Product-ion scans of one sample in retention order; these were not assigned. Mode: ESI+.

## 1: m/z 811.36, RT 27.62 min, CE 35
strong (>30%): 680.13 736.63
medium (5-30%): 666.06 681.05 722.63 737.50 788.12 793.21 801.75
weak (<5%): 727.70 789.00 794.09

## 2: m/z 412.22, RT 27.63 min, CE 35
strong (>30%): 259.00 263.01 294.92
medium (5-30%): 145.06 163.08 215.12 217.02 233.16 240.98 245.14 276.92 394.81
weak (<5%): 127.02 139.10 197.15 223.06 227.13

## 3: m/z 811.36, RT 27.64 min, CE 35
strong (>30%): 680.51 736.61
medium (5-30%): 665.87 666.57 679.81 722.60 737.48 788.14 793.23 801.77
weak (<5%): 727.79 788.93 794.12

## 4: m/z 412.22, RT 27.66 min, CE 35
strong (>30%): 258.91 263.12 294.99
medium (5-30%): 145.04 162.97 215.20 216.93 233.13 241.12 245.13 276.92 294.38 394.70
weak (<5%): 127.07 139.17 197.12 209.20 223.02 227.20 280.05

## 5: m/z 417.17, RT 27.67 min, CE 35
strong (>30%): 285.17
medium (5-30%): 275.14
weak (<5%): 317.10

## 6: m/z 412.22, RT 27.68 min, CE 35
strong (>30%): 258.95 263.01 295.00
medium (5-30%): 145.06 163.03 215.13 216.97 233.09 241.18 245.18 277.08 394.74
weak (<5%): 127.06 139.06 197.11 223.03 227.18 240.56 276.43 280.03

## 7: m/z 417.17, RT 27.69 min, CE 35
strong (>30%): 285.14
medium (5-30%): 275.08

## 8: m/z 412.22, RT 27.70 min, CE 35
strong (>30%): 258.97 262.99 294.91
medium (5-30%): 144.96 162.93 215.13 216.97 233.05 241.16 245.14 276.91 394.91
weak (<5%): 127.16 197.00 222.97 227.15 240.43

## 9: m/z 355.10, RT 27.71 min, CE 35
strong (>30%): 193.10

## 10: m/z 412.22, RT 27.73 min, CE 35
strong (>30%): 258.92 263.02 294.93
medium (5-30%): 162.96 215.19 216.94 233.01 240.99 245.15 276.85 394.64
weak (<5%): 127.10 145.06 197.07 222.97 227.23

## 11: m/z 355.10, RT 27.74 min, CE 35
strong (>30%): 193.07

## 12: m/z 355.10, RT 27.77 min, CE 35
strong (>30%): 193.07

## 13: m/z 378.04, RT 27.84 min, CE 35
strong (>30%): 309.96

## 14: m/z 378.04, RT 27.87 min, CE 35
strong (>30%): 309.97

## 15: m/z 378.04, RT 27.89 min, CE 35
strong (>30%): 309.97

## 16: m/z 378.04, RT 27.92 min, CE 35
strong (>30%): 309.95

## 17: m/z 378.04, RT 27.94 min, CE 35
strong (>30%): 309.96

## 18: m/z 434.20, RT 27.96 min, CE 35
strong (>30%): 189.13 201.19 254.90 258.89 284.91 294.98
medium (5-30%): 127.12 133.02 145.07 147.13 150.14 163.01 171.17 207.09 219.05 223.11 231.14 241.07 258.23 277.06 294.37 302.19 416.58
weak (<5%): 164.99 237.11 249.07 415.41

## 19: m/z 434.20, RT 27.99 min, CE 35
strong (>30%): 254.94 258.88 284.96 295.00
medium (5-30%): 133.06 145.09 147.17 150.05 163.00 171.22 189.04 201.15 207.11 219.14 231.14 237.00 240.93 254.34 258.13 277.02 302.15 415.81 416.73
weak (<5%): 127.11 223.05 249.13

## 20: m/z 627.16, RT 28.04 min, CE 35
strong (>30%): 319.08
medium (5-30%): 414.32 465.19 481.19 565.31 608.26 609.27
weak (<5%): 480.58

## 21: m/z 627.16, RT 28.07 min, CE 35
strong (>30%): 319.14 465.24 608.29
medium (5-30%): 413.26 414.28 481.07 565.30 567.18 609.24
weak (<5%): 396.33 463.02 594.29

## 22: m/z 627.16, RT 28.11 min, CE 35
strong (>30%): 319.11 465.22 608.30
medium (5-30%): 396.28 413.25 414.23 481.00 565.23 567.13 609.30
weak (<5%): 321.15 329.13 395.21 403.15 415.30

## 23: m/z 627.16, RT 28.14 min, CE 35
strong (>30%): 414.27 465.23 608.30 609.31
medium (5-30%): 318.98 396.23 413.19 565.20 567.17 594.30
weak (<5%): 321.23 329.20 382.26 395.18 403.26 415.19 478.29 481.02 610.40

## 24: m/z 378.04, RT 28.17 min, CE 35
strong (>30%): 309.96

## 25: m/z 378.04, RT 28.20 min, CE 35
strong (>30%): 309.97

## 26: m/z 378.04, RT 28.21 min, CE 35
strong (>30%): 310.02

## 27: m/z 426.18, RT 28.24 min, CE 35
strong (>30%): 247.13
medium (5-30%): 289.11 313.14 337.09
weak (<5%): 373.08 391.13

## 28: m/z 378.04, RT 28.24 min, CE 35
strong (>30%): 309.98

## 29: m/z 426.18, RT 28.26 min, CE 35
strong (>30%): 247.11
medium (5-30%): 289.03 313.19 337.16
weak (<5%): 373.04 391.02

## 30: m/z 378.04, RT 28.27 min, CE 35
strong (>30%): 309.96

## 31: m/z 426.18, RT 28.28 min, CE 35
strong (>30%): 247.11
medium (5-30%): 289.12 313.12
weak (<5%): 337.10 372.98 391.13

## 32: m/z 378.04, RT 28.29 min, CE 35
strong (>30%): 309.97

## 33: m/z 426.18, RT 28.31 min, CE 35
strong (>30%): 247.13
medium (5-30%): 313.13
weak (<5%): 289.13 337.10 373.05 391.00

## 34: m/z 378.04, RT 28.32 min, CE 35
strong (>30%): 309.96

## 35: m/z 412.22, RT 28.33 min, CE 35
strong (>30%): 263.02 294.86
medium (5-30%): 167.13 197.14 215.14 233.15 240.74 245.11 258.36 258.99 343.99 394.69
weak (<5%): 133.14 276.98 280.02 394.02

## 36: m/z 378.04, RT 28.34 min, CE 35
strong (>30%): 309.97

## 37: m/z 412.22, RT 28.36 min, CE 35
strong (>30%): 258.73 263.00 294.95
medium (5-30%): 167.13 197.07 215.14 233.01 240.98 245.15 394.63
weak (<5%): 133.05 277.02 280.05

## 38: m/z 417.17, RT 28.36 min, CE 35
strong (>30%): 285.13
medium (5-30%): 275.15 317.21 327.23 399.13
weak (<5%): 376.34

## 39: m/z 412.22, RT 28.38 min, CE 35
strong (>30%): 258.85 263.15 294.93
medium (5-30%): 167.06 197.10 214.99 233.05 241.06 245.05 258.11 276.90 294.31 394.62
weak (<5%): 133.06 150.13 223.05 262.49 280.00 393.75

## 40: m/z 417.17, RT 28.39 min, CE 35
strong (>30%): 285.21
medium (5-30%): 275.14 317.18 327.16 399.03
weak (<5%): 245.36 369.02

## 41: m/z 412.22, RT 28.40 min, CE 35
strong (>30%): 258.89 263.19 294.96
medium (5-30%): 167.16 197.07 215.12 233.05 240.93 245.05 258.15 262.59 294.25 394.08 394.71
weak (<5%): 132.98 150.16 227.22 280.06

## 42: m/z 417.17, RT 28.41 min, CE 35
strong (>30%): 285.14
medium (5-30%): 275.05 317.16 327.19 399.08
weak (<5%): 211.08

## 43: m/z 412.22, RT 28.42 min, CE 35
strong (>30%): 258.90 263.07 294.87
medium (5-30%): 167.14 197.14 215.16 233.08 240.94 258.12 277.14 394.55
weak (<5%): 133.08 150.15 245.09 279.97

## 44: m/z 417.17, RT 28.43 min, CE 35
strong (>30%): 285.24
medium (5-30%): 275.19 317.12 327.17 399.21

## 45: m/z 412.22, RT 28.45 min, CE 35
strong (>30%): 258.96 263.01 294.87
medium (5-30%): 167.14 197.18 215.11 233.02 240.89 258.14 394.69
weak (<5%): 133.10 150.20 245.08 277.03 280.01 393.78

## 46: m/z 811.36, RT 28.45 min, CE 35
strong (>30%): 736.60
medium (5-30%): 665.88 666.67 679.83 680.49 722.65 737.50 788.15 793.66 801.78
weak (<5%): 728.13 789.04 792.86

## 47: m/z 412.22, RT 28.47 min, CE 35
strong (>30%): 258.96 263.07 294.90
medium (5-30%): 167.06 197.10 215.12 233.14 240.87 258.15 394.58
weak (<5%): 133.06 150.11 245.11 277.07 279.98

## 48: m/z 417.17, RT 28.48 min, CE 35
strong (>30%): 285.23
medium (5-30%): 275.06 317.16 327.17 350.48 399.15

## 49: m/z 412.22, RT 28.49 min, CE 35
strong (>30%): 258.78 263.08 294.89
medium (5-30%): 167.09 197.16 215.06 233.00 394.67
weak (<5%): 133.06 150.12 241.06 245.12 258.01 276.93 280.12 393.90

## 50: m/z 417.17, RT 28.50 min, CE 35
strong (>30%): 285.24
medium (5-30%): 275.19 317.10 327.15 399.05
weak (<5%): 366.85 371.29 387.20

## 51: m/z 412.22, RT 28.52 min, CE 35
strong (>30%): 233.02 258.96 263.06 295.07
medium (5-30%): 132.99 167.19 197.05 215.19 240.96 258.11 294.38 394.62
weak (<5%): 150.11 245.17 280.03

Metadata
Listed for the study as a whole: Glycyrrhiza glabra, Glycyrrhiza pallidiflora, Glycyrrhiza uralensis
Mass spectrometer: LTQ-FT (Thermo Fisher Scientific)
Sample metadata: organism: Glycyrrhiza pallidiflora; tissue: leaf; isolate: KDRI2022_SE34_GP0001
Data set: Comparison of leaf metabolits among Glycyrrhiza species
